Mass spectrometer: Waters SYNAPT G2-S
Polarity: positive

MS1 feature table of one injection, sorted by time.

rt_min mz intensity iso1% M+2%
5.34 835.224 8.3e2 30 -
5.34 269.096 4.4e2 - -
5.34 1129.304 4.3e2 - -
5.34 980.255 7.6e2 - -
5.36 984.259 4.9e2 - -
5.37 536.158 5.2e2 - -
5.37 376.348 4.2e2 - -
5.37 1130.292 6.7e2 - -
5.37 836.221 5.0e2 - -
5.37 376.354 4.0e2 - -
5.38 242.280 6.6e2 - -
5.38 332.897 4.2e2 - -
5.38 835.231 5.8e2 - -
5.38 1129.296 6.4e2 - -
5.38 286.306 4.1e2 - -
5.41 332.924 4.0e2 - -
5.44 947.266 7.7e2 54 -
5.44 873.249 5.6e2 48 -
5.44 388.390 5.2e2 - -
5.48 327.376 4.4e2 - -
5.48 836.232 4.7e2 - -
5.48 1128.307 4.2e2 - -
5.50 983.268 5.6e2 - -
5.50 402.402 4.2e2 - -
5.52 909.250 6.3e2 - -
5.52 836.231 5.8e2 - -
5.52 687.195 4.0e2 - -
5.53 1054.263 4.2e2 - -
5.53 761.212 8.3e2 - -
5.54 269.095 4.4e2 - -
5.54 570.592 4.0e2 - -
5.59 253.115 4.5e2 - -
5.59 763.207 4.0e2 - -
5.59 910.247 5.4e2 - -
5.59 346.302 4.9e2 - -
5.60 551.622 5.3e2 - -
5.61 768.233 4.1e2 - -
5.62 762.208 5.9e2 - -
5.62 285.329 5.3e2 - -
5.62 503.099 4.4e2 - -
5.68 687.191 4.8e2 - -
5.68 460.471 4.1e2 - -
5.69 910.237 5.6e2 - -
5.71 710.199 5.3e2 - -
5.71 371.323 4.0e2 - -
5.76 1131.291 6.3e2 - -
5.76 268.292 6.1e2 - -
5.76 202.177 4.6e2 - -
5.76 338.158 4.5e2 - -
5.78 378.158 4.0e2 - -
5.80 768.236 4.8e2 - -
5.80 985.260 4.0e2 - -
5.80 139.121 4.3e2 - -
5.81 762.202 4.9e2 48 -
5.82 280.091 6.3e2 - -
5.82 268.259 5.4e2 - -
5.82 281.047 5.3e2 - -
5.82 516.537 5.3e2 - -
5.82 180.099 5.2e2 - -
5.83 710.193 7.6e2 - -
5.83 1131.303 6.3e2 - -
5.85 186.055 6.6e2 - -
5.85 611.179 5.4e2 - -
5.85 687.194 5.2e2 - -
5.85 307.124 6.1e2 - -
5.85 686.197 6.1e2 - -
5.85 836.213 5.5e2 48 -
5.85 135.079 4.0e2 - -
5.86 332.352 5.2e2 - -
5.86 222.109 4.1e2 - -
5.89 111.090 4.6e2 - -
5.94 751.216 4.0e2 - -
5.94 140.001 4.2e2 - -
5.95 909.227 6.1e2 - -
5.95 368.175 4.3e2 - -
5.96 230.243 5.2e2 - -
5.96 368.180 4.4e2 - -
5.97 686.182 6.4e2 - -
5.97 198.157 3.9e2 - -
5.98 364.138 7.3e2 - -
5.98 409.194 5.4e2 - -
5.99 1058.276 6.7e2 54 18
5.99 230.244 5.9e2 - -
6.00 1132.298 6.0e2 - -
6.00 762.212 4.2e2 - -
6.03 909.226 5.0e2 - -
6.04 183.109 4.6e2 - -
6.05 355.065 5.7e2 - -
6.05 911.243 4.7e2 - -
6.05 285.332 4.4e2 - -
6.05 1058.263 5.1e2 - -
6.05 985.258 5.1e2 37 -
6.05 710.189 4.8e2 - -
6.06 208.093 5.1e2 - -
6.06 346.304 5.1e2 - -
6.06 687.188 6.8e2 - -
6.06 343.289 4.3e2 - -
6.08 835.234 5.9e2 - -
6.09 395.182 4.2e2 - -
6.13 280.093 6.5e2 - -
6.16 346.129 7.1e2 - -
6.16 351.151 5.2e2 - -
6.16 408.174 7.8e2 31 -
6.16 280.114 6.8e2 - -
6.16 516.533 5.4e2 - -
6.16 256.960 4.7e2 - -
6.16 762.212 4.0e2 - -
6.17 1131.304 7.3e2 - -
6.17 768.236 5.8e2 - -
6.17 610.179 5.0e2 - -
6.17 338.155 4.7e2 - -
6.17 307.124 6.7e2 - -
6.17 515.229 4.1e2 - -
6.19 1132.289 4.5e2 - -
6.19 687.190 5.3e2 - -
6.19 195.119 5.3e2 - -
6.19 285.328 4.9e2 - -
6.20 140.000 6.3e2 - -
6.20 409.192 5.1e2 - -
6.20 335.335 4.6e2 - -
6.21 417.162 4.9e2 - -
6.21 429.081 4.2e2 - -
6.22 269.095 5.0e2 - -
6.23 1058.285 5.6e2 63 -
6.23 364.139 4.8e2 - -
6.26 286.306 4.1e2 - -
6.27 435.173 5.0e2 - -
6.27 269.097 4.8e2 - -
6.28 186.055 7.1e2 - -
6.29 258.277 6.7e2 - -
6.29 373.136 4.6e2 - -
6.29 836.224 7.1e2 - -
6.31 275.090 5.2e2 - -
6.31 225.156 5.1e2 - -
6.34 685.199 7.0e2 - -
6.35 326.370 7.6e2 - -
6.35 320.111 4.0e2 - -
6.36 348.317 4.9e2 - -
6.36 152.069 4.9e2 - -
6.37 686.197 6.6e2 - -
6.37 985.254 4.0e2 - -
6.38 983.275 4.1e2 - -
6.39 762.202 5.3e2 - -
6.39 769.237 4.2e2 - -
6.40 230.244 6.3e2 - -
6.42 395.188 4.5e2 - -
6.42 285.330 5.1e2 - -
6.44 693.168 4.0e2 - -
6.44 329.103 3.9e2 - -
6.46 611.173 4.9e2 - -
6.46 768.245 4.2e2 - -
6.46 373.133 4.1e2 - -
6.46 610.178 4.0e2 - -
6.46 127.073 4.0e2 - -
6.49 355.064 5.1e2 - -
6.49 241.268 6.8e2 - -
6.49 275.102 4.3e2 - -
6.50 140.000 7.6e2 - -
6.50 1057.266 6.4e2 42 74
6.50 570.588 5.4e2 - -
6.50 409.192 4.8e2 - -
6.50 911.247 4.2e2 - -
6.50 183.191 7.8e2 - -
6.50 102.090 5.7e2 - -
6.50 768.235 5.4e2 - -
6.50 368.180 4.9e2 - -
6.50 181.083 4.6e2 - -
6.50 115.956 4.6e2 - -
6.50 258.276 6.9e2 - -
6.50 183.111 5.7e2 - -
6.50 272.093 5.0e2 - -
6.52 306.306 7.8e2 - -
6.52 285.330 5.7e2 - -
6.52 211.141 4.7e2 - -
6.52 409.175 4.1e2 - -
6.53 375.091 4.0e2 - -
6.54 324.146 7.4e2 - -
6.54 275.090 4.7e2 - -
6.54 761.218 3.9e2 - -
6.59 352.211 4.2e2 - -
6.61 180.099 6.4e2 - -
6.61 766.258 4.0e2 - -
6.65 710.193 5.7e2 - -
6.65 143.116 4.1e2 - -
6.65 243.130 4.3e2 - -
6.66 359.119 5.6e2 - -
6.66 275.096 4.9e2 - -
6.66 303.085 4.4e2 - -
6.67 488.197 4.9e2 - -
6.67 1132.290 4.9e2 59 -
6.67 256.961 4.8e2 - -
6.67 338.138 4.5e2 - -
6.67 551.622 4.1e2 - -
6.67 163.073 5.0e2 - -
6.67 285.329 4.4e2 - -
6.68 164.126 4.0e2 - -
6.69 351.150 6.0e2 - -
6.69 762.203 5.0e2 - -
6.70 215.172 5.4e2 - -
6.70 312.224 4.0e2 - -
6.70 460.471 4.2e2 - -
6.71 304.079 5.8e2 - -
6.72 1129.304 8.1e2 - -
6.72 766.262 4.0e2 - -
6.72 320.111 5.8e2 - -
6.72 516.533 4.7e2 - -
6.72 400.135 4.1e2 - -
6.72 762.212 4.0e2 - -
6.73 412.211 6.5e2 - -
6.73 195.118 6.1e2 - -
6.73 768.239 4.6e2 - -
6.73 277.113 4.5e2 - -
6.74 271.197 5.1e2 - -
6.74 983.244 4.1e2 - -
6.76 307.123 6.7e2 - -
6.76 328.114 4.7e2 - -
6.76 391.147 4.0e2 - -
6.77 280.093 5.8e2 - -
6.77 135.078 4.0e2 - -
6.77 236.087 4.0e2 - -
6.77 258.275 7.2e2 - -
6.77 143.116 6.0e2 - -
6.80 364.133 4.6e2 - -
6.80 109.075 4.0e2 - -
6.81 169.095 4.4e2 - -
6.82 125.106 4.1e2 - -
6.82 374.335 4.1e2 - -
6.84 362.367 5.7e2 - -
6.86 1128.290 6.7e2 - -
6.86 835.215 6.2e2 - -
6.87 208.096 6.4e2 - -
6.87 312.222 4.5e2 - -
6.88 761.202 8.1e2 - -
6.88 338.141 5.2e2 - -
6.88 290.100 4.8e2 - -
6.89 122.080 4.9e2 - -
6.89 276.085 4.6e2 - -
6.89 378.163 4.9e2 - -
6.89 570.586 4.1e2 - -
6.89 276.088 4.4e2 - -
6.92 768.238 4.9e2 - -
6.93 360.141 4.6e2 - -
6.93 390.162 5.1e2 - -
6.94 211.141 6.0e2 - -
6.94 391.146 6.0e2 - -
6.94 550.620 5.2e2 - -
6.94 143.117 4.7e2 - -
6.94 497.333 4.2e2 - -
6.94 430.154 4.1e2 - -
6.94 225.120 4.0e2 - -
6.94 364.136 7.0e2 - -
6.95 324.150 6.7e2 - -
6.95 355.062 4.5e2 - -
6.96 319.124 7.0e2 - -
6.96 612.176 4.4e2 - -
6.96 303.085 3.9e2 - -
6.96 121.038 7.0e2 - -
6.96 297.139 5.3e2 - -
6.96 135.079 4.9e2 - -
6.96 395.189 6.7e2 - -
6.96 315.148 5.5e2 - -
6.96 272.090 5.4e2 - -
6.96 1132.296 5.1e2 - -
6.96 166.084 5.1e2 - -
6.97 382.264 7.6e2 - -
6.97 368.173 5.1e2 - -
6.97 304.080 4.7e2 - -
6.97 768.235 4.1e2 - -
6.98 186.157 6.2e2 - -
6.98 375.087 5.4e2 - -
6.98 252.119 5.3e2 - -
6.99 1057.282 8.3e2 - -
7.00 373.140 7.6e2 - -
7.00 766.256 5.9e2 - -
7.00 355.065 6.0e2 - -
7.00 479.207 5.9e2 - -
7.00 379.131 5.6e2 - -
7.00 124.074 4.1e2 - -
7.00 361.135 5.1e2 - -
7.00 224.125 4.8e2 - -
7.00 128.069 4.2e2 - -
7.04 70.064 5.4e2 - -
7.05 435.172 6.1e2 - -
7.05 762.211 4.8e2 - -
7.05 456.236 4.4e2 - -
7.05 516.234 4.4e2 - -
7.05 710.196 5.6e2 - -
7.05 295.124 4.9e2 - -
7.05 360.142 4.4e2 - -
7.05 197.125 4.1e2 - -
7.05 141.065 4.1e2 - -
7.06 362.367 5.7e2 - -
7.06 270.141 5.1e2 - -
7.06 596.190 4.4e2 - -
7.07 461.196 5.7e2 - -
7.07 347.128 5.2e2 - -
7.07 202.177 4.5e2 - -
7.07 74.096 4.5e2 - -
7.07 333.140 4.4e2 - -
7.07 341.176 6.0e2 - -
7.07 236.088 5.4e2 - -
7.07 437.197 4.9e2 - -
7.07 409.195 4.6e2 - -
7.07 68.049 4.1e2 - -
7.10 194.099 5.0e2 - -
7.11 200.089 4.8e2 - -
7.12 355.063 5.4e2 - -
7.12 762.204 5.3e2 - -
7.12 521.204 4.6e2 - -
7.12 335.335 4.4e2 - -
7.13 297.141 4.4e2 - -
7.13 156.111 7.5e2 - -
7.13 414.162 7.1e2 - -
7.13 505.229 5.4e2 - -
7.13 536.155 5.2e2 - -
7.13 439.208 4.8e2 - -
7.13 332.352 4.7e2 - -
7.13 183.082 4.6e2 - -
7.13 581.282 4.4e2 - -
7.13 440.197 4.0e2 - -
7.14 450.167 6.0e2 - -
7.14 363.157 5.7e2 - -
7.14 386.118 4.7e2 - -
7.14 279.128 4.0e2 - -
7.15 225.121 4.5e2 - -
7.16 415.146 6.7e2 - -
7.16 439.212 6.4e2 - -
7.16 338.159 4.4e2 - -
7.16 766.250 4.9e2 65 -
7.16 510.246 4.7e2 - -
7.16 166.085 4.6e2 - -
7.16 304.082 4.6e2 - -
7.16 312.152 4.0e2 - -
7.17 319.127 8.3e2 - -
7.17 375.092 6.4e2 - -
7.17 242.281 5.9e2 - -
7.17 461.198 5.2e2 - -
7.17 215.172 5.2e2 - -
7.17 320.111 4.6e2 - -
7.17 768.233 4.5e2 - -
7.17 405.160 4.0e2 - -
7.17 466.222 6.8e2 - -
7.17 506.208 5.9e2 - -
7.17 222.109 4.0e2 - -
7.18 412.211 7.9e2 - -
7.18 329.100 6.6e2 - -
7.18 409.176 4.2e2 - -
7.18 417.162 7.7e2 - -
7.18 364.140 6.4e2 - -
7.18 369.162 6.1e2 - -
7.18 429.082 4.4e2 - -
7.19 386.186 8.0e2 - -
7.19 378.159 7.7e2 - -
7.19 152.068 7.4e2 - -
7.19 434.194 6.4e2 - -
7.19 346.303 6.0e2 - -
7.19 768.241 4.4e2 - -
7.19 415.155 7.8e2 - -
7.19 479.208 7.8e2 - -
7.19 368.176 7.0e2 - -
7.19 241.268 6.5e2 - -
7.19 836.231 6.1e2 37 -
7.19 554.283 6.0e2 - -
7.19 312.224 5.6e2 - -
7.19 456.239 4.7e2 - -
7.19 281.047 4.7e2 - -
7.19 364.134 4.7e2 - -
7.19 292.122 4.3e2 - -
7.20 984.263 6.7e2 - -
7.20 1128.300 6.5e2 - -
7.20 363.154 4.7e2 - -
7.20 400.135 4.6e2 - -
7.20 268.259 4.1e2 - -
7.20 430.154 6.4e2 - -
7.20 275.090 5.0e2 - -
7.20 343.289 4.8e2 - -
7.20 135.042 4.0e2 - -
7.21 183.191 7.2e2 - -
7.22 687.192 5.0e2 - -
7.23 611.175 5.3e2 - -
7.26 948.272 5.1e2 73 -
7.26 326.375 5.1e2 - -
7.26 873.258 4.8e2 59 40
7.29 516.233 4.9e2 26 -
7.31 760.214 5.2e2 - -
7.31 84.080 7.7e2 - -
7.35 761.206 6.7e2 - -
7.35 550.619 5.7e2 - -
7.35 335.335 4.1e2 - -
7.35 388.387 4.3e2 - -
7.36 762.205 4.6e2 - -
7.37 388.389 4.0e2 - -
7.38 983.256 4.6e2 - -
7.38 352.208 4.3e2 - -
7.38 835.223 5.9e2 - -
7.38 285.333 4.1e2 - -
7.39 980.250 5.1e2 - -
7.40 1056.290 4.4e2 - -
7.41 1054.278 6.1e2 - -
7.41 761.209 7.1e2 - -
